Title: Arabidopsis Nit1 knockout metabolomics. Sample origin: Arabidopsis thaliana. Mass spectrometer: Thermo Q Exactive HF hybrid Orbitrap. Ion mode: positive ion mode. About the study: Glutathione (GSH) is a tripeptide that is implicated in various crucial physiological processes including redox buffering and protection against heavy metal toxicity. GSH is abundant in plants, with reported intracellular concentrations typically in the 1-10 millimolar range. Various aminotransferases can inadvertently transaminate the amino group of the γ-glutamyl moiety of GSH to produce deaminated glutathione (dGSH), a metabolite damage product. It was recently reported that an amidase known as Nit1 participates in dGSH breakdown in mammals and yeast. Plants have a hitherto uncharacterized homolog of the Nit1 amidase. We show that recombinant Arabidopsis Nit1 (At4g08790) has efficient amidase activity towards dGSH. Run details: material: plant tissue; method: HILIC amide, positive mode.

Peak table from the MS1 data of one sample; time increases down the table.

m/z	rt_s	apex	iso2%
353.124	542	3.5e6	-
339.108	542	2.7e6	-
206.055	542	2.3e6	-
76.039	542	1.2e6	-
184.091	542	1.1e6	-
184.053	542	9.9e5	-
371.242	543	2.0e6	-
222.029	543	1.5e6	-
492.196	543	4.7e6	-
550.206	543	2.3e6	-
91.783	543	2.3e6	-
189.173	543	1.5e6	-
91.785	543	1.5e6	-
166.071	543	1.0e6	-
164.074	543	1.0e6	-
304.151	544	2.7e6	-
104.107	544	1.4e6	-
119.053	544	2.0e6	-
181.060	544	2.0e6	-
262.051	544	1.1e6	-
125.000	545	5.1e6	-
91.058	545	3.9e6	-
185.071	545	3.7e6	-
136.057	545	2.2e6	-
86.096	545	2.1e6	-
187.162	545	1.9e6	-
296.161	545	1.2e6	-
135.042	545	1.1e6	-
70.029	545	9.0e5	-
74.024	545	6.1e6	-
184.763	545	2.0e6	-
184.761	546	1.5e6	-
183.390	546	1.5e6	-
305.146	546	1.3e6	-
233.655	546	1.2e6	-
185.128	546	8.3e6	-
369.250	546	7.9e6	-
72.081	546	6.1e6	-
77.282	546	2.7e6	-
261.054	546	2.6e6	-
323.109	546	2.6e6	-
260.197	546	2.5e6	-
97.076	546	1.8e6	-
130.718	546	1.4e6	-
131.542	546	1.3e6	-
132.983	546	1.2e6	-
129.313	546	1.2e6	-
98.984	546	8.2e6	-
238.038	546	7.5e6	-
77.281	546	4.3e6	-
66.068	546	3.4e6	-
60.056	546	2.6e6	-
359.228	546	2.2e6	-
163.071	547	2.0e6	-
180.087	547	1.1e6	-
130.050	547	7.0e6	-
172.121	547	3.6e6	-
343.234	547	2.2e6	-
194.154	548	1.3e6	-
174.160	548	1.0e6	-
130.086	548	2.7e6	-
176.141	548	1.0e6	-
130.050	549	8.1e6	-
300.119	549	6.3e6	-
238.092	549	5.0e6	-
273.108	549	4.9e6	-
142.027	549	3.2e6	-
263.088	549	3.2e6	-
84.045	549	2.5e6	-
256.129	549	1.4e6	-
222.061	549	1.1e6	-
337.161	549	1.0e6	-
358.211	549	1.0e6	-
309.157	549	1.0e6	-
282.119	549	9.2e5	-
220.082	549	7.8e6	-
258.156	549	1.9e6	-
190.132	549	1.5e6	-
372.201	549	1.1e6	-
270.100	549	1.1e6	-
188.151	549	1.0e6	-
252.108	549	3.3e6	-
360.150	549	1.7e6	-
98.984	550	6.2e6	-
128.071	550	3.9e6	-
130.086	550	7.9e6	-
321.130	550	6.6e6	-
190.157	550	4.7e6	-
84.081	550	2.3e6	-
276.119	551	2.9e6	-
219.098	551	1.7e6	-
233.161	551	1.5e6	-
266.088	551	1.4e6	-
211.072	551	9.6e5	-
259.093	551	5.7e6	-
180.088	551	1.6e6	-
251.096	551	1.2e6	-
120.066	551	1.0e6	-
125.071	551	9.0e5	-
124.096	551	1.5e6	-
244.166	551	1.3e6	-
395.130	552	1.3e6	-
256.085	553	5.0e6	-
269.106	553	3.7e6	-
434.187	553	3.4e6	-
417.161	553	1.1e6	-
439.143	553	1.1e6	-
173.140	553	8.9e5	-
61.040	553	1.6e6	-
177.087	554	2.2e6	-
312.118	554	1.7e6	-
492.193	554	1.3e6	-
232.082	554	9.2e5	-
260.172	554	1.9e6	-
129.066	554	9.1e5	-
130.086	555	2.2e6	-
247.140	555	1.8e6	-
305.146	555	1.6e6	-
184.083	555	1.4e6	-
235.093	555	1.1e6	-
77.527	555	8.9e5	-
293.098	556	3.6e6	-
275.135	556	3.5e6	-
338.156	556	2.9e6	-
74.097	556	2.1e6	-
102.055	556	1.7e6	-
367.140	556	1.1e6	-
204.087	557	2.7e6	-
263.172	557	3.9e6	-
364.118	557	1.5e6	-
100.076	557	7.9e6	-
307.096	557	1.2e6	-
72.081	558	4.3e6	-
295.060	558	1.9e6	-
118.065	559	1.9e6	-
156.084	559	1.3e6	-
156.083	559	1.1e6	-
163.497	559	9.2e5	-
164.654	559	8.8e5	-
205.082	559	8.2e6	-
165.074	559	4.7e6	-
84.045	559	3.3e6	-
74.060	559	3.1e6	-
347.140	559	2.6e6	-
74.024	559	2.5e6	-
158.081	559	9.4e5	-
157.074	560	2.0e6	-
111.055	560	1.2e6	-
118.086	561	2.9e6	-
309.129	561	6.4e6	-
170.093	561	5.8e6	-
277.151	562	3.7e6	-
343.124	562	3.5e6	-
342.140	562	1.0e6	-
248.197	562	9.9e5	-
307.198	563	1.9e6	-
100.076	563	6.9e6	-
697.455	564	4.0e6	-
197.101	564	1.5e6	-
73.064	564	1.0e6	-
371.213	564	9.1e5	-
621.458	564	9.0e5	-
70.065	564	4.9e6	-
175.757	564	3.3e6	-
177.986	564	3.3e6	-
87.306	564	1.9e6	-
87.307	564	1.2e6	-
621.320	564	1.2e6	-
174.485	565	3.6e6	-
172.323	565	3.6e6	-
60.056	565	1.3e6	-
175.760	565	3.8e6	-
174.482	565	3.6e6	-
177.984	565	3.2e6	-
114.103	565	2.7e6	-
373.245	565	8.7e5	-
157.108	565	2.2e6	-
85.076	565	1.7e6	-
175.159	566	2.8e6	-
113.071	566	1.1e6	-
191.066	566	1.1e6	-
292.198	566	9.0e5	-
112.087	567	1.9e6	-
109.029	567	6.4e6	-
172.320	567	1.5e6	-
278.064	567	1.1e6	-
243.027	567	3.2e6	-
175.074	567	1.8e6	-
177.986	567	1.5e6	-
207.005	567	1.1e6	-
260.053	568	1.0e6	-
522.203	568	6.9e6	-
325.113	568	1.1e6	-
350.229	569	4.2e6	-
244.093	569	2.4e6	-
275.053	569	1.3e6	-
175.163	569	1.1e6	-
145.050	569	9.8e5	-
351.213	569	3.8e6	-
246.181	569	1.2e6	-
276.119	570	2.4e6	-
221.150	570	2.2e6	-
132.133	570	1.3e6	-
129.102	570	3.4e6	-
355.155	570	2.7e6	-
148.110	570	1.5e6	-
189.135	570	1.2e6	-
786.165	570	9.4e5	-
307.161	570	1.8e6	-
359.189	570	1.3e6	-
304.223	571	4.2e6	-
70.065	572	6.8e6	-
318.203	572	2.1e6	-
293.234	572	1.3e6	-
308.218	572	1.0e6	-
393.235	573	7.2e6	-
203.103	573	4.1e6	-
273.120	573	2.1e6	-
316.164	573	1.2e6	-
100.076	573	6.9e6	-
134.094	573	2.3e6	-
84.045	573	2.2e6	-
97.076	573	1.5e6	-
409.230	573	1.5e6	-
265.187	573	9.5e5	-
260.053	573	3.6e6	-
100.076	574	8.0e6	-
301.224	574	5.9e6	-
98.984	574	1.5e6	-
278.064	574	1.3e6	-
146.165	575	4.7e6	-
247.140	575	1.5e6	-
264.192	575	1.1e6	-
304.151	576	4.7e6	-
375.199	576	1.0e6	-
261.037	576	4.1e6	-
204.135	576	3.9e6	7
84.045	576	2.2e6	-
73.294	576	1.5e6	-
237.016	576	1.3e6	-
73.295	576	9.3e5	-
102.055	577	7.3e6	-
262.104	577	3.2e6	-
424.102	577	2.7e6	-
275.124	577	1.6e6	-
435.137	577	1.3e6	-
264.108	577	1.2e6	-
219.005	577	1.1e6	-
437.225	577	1.1e6	-
219.134	577	9.0e5	-
138.089	577	1.4e6	-
358.161	577	1.4e6	-
235.129	578	1.1e6	-
378.115	578	1.9e6	9
304.187	578	7.9e6	-
119.082	578	1.2e6	-
360.151	579	1.4e6	-
286.140	580	1.4e6	-
123.055	581	3.1e6	-
664.117	581	8.1e6	5
100.076	581	7.7e6	-
332.562	581	3.0e6	-
298.097	581	1.0e6	-
323.156	581	9.1e5	-
185.077	582	5.1e6	-
98.984	582	3.6e6	-
84.045	582	2.5e6	-
471.182	582	1.7e6	-
248.088	582	1.3e6	-
309.130	582	4.3e6	-
118.065	582	1.6e6	-
258.145	582	1.4e6	-
290.099	582	1.1e6	-
308.109	582	1.0e6	-
98.984	583	6.3e6	-
521.067	583	4.8e6	5
401.061	583	1.1e6	-
273.143	583	9.2e5	-
147.077	583	8.3e6	-
207.006	583	4.2e6	-
109.029	583	1.2e6	-
455.151	583	1.1e6	-
306.095	583	1.0e6	-
293.098	583	9.9e5	-
306.654	584	1.4e6	-
248.124	584	8.7e5	-
277.140	584	5.3e6	-
502.116	584	3.3e6	-
293.117	584	1.8e6	-
231.098	584	9.7e5	-
332.145	584	9.6e5	-
374.130	585	4.3e6	-
295.114	585	3.1e6	-
74.097	585	2.6e6	-
100.076	585	7.8e6	-
595.104	585	1.5e6	-
380.132	585	1.3e6	-
304.162	586	4.9e6	-
74.097	586	2.1e6	-
84.045	586	2.2e6	-
276.156	586	9.1e5	-
251.160	587	1.9e6	-
265.140	587	1.4e6	-
177.087	587	1.3e6	-
258.110	587	1.3e6	-
301.654	587	9.7e5	-
233.125	587	9.9e5	-
304.151	588	7.2e6	-
309.166	588	1.3e6	-
279.155	588	1.0e6	-
662.215	589	2.0e6	8
246.218	589	1.8e6	-
88.076	589	5.8e6	-
118.065	589	1.7e6	-
207.098	589	1.6e6	-
608.090	590	1.9e6	-
144.066	590	3.7e6	-
168.066	590	3.1e6	-
126.055	590	1.3e6	-
106.050	590	1.1e6	-
98.060	590	9.0e5	-
262.140	591	4.3e6	-
96.045	591	1.2e6	-
133.028	591	4.2e6	-
290.146	591	2.6e6	-
248.022	591	1.0e6	-
84.045	592	2.2e6	-
133.061	592	1.3e6	-
251.160	592	1.1e6	-
289.049	592	2.4e6	5
187.000	592	2.1e6	-
148.060	592	1.3e6	-
133.061	593	1.3e6	-
298.188	593	1.3e6	-
612.128	593	9.6e5	-
359.085	594	1.2e6	-
422.036	594	1.4e6	-
486.146	595	1.2e6	-
323.109	595	1.2e6	-
293.700	595	1.6e6	-
118.086	596	3.4e6	-
84.045	596	2.4e6	-
309.166	596	1.9e6	-
123.055	596	1.8e6	-
61.040	596	1.7e6	-
116.071	596	1.6e6	-
118.065	596	1.6e6	-
235.093	596	1.3e6	-
390.080	596	1.3e6	-
128.071	596	9.9e5	-
295.150	596	5.6e6	1
74.097	597	2.4e6	-
428.037	597	1.6e6	-
318.059	597	9.0e5	-
100.076	598	7.9e6	-
444.135	598	2.7e6	-
414.124	598	1.5e6	-
378.224	598	1.5e6	-
123.055	599	1.6e6	-
116.071	599	1.4e6	-
584.089	599	5.5e6	4
422.036	599	2.8e6	-
205.082	599	2.1e6	-
261.037	599	2.1e6	-
177.087	599	1.7e6	-
375.080	599	1.7e6	-
265.092	599	1.1e6	-
196.064	599	1.1e6	-
302.088	599	9.4e5	-
471.146	600	3.4e6	-
268.610	600	9.0e5	-
286.140	600	5.5e6	-
76.036	600	3.4e6	-
76.037	600	2.2e6	-
185.092	600	9.7e5	-
326.120	600	7.3e6	9
94.045	600	2.3e6	-
218.187	600	8.8e5	-
246.616	601	1.2e6	-
83.038	601	1.0e6	-
129.020	601	5.3e6	3
223.989	601	4.5e6	23
589.032	601	1.8e6	22
146.030	601	1.6e6	-
455.235	601	1.5e6	-
129.139	601	1.5e6	-
355.980	601	1.5e6	-
82.014	601	1.4e6	-
91.542	601	1.1e6	-
169.046	602	8.1e6	15
94.045	602	4.9e6	-
202.997	602	4.0e6	16
192.062	602	3.3e6	16
123.040	602	2.6e6	14
316.978	602	1.5e6	24
221.008	602	1.3e6	-
155.030	602	9.3e5	-
112.112	603	2.7e6	-
118.065	603	1.8e6	-
427.095	603	1.3e6	-
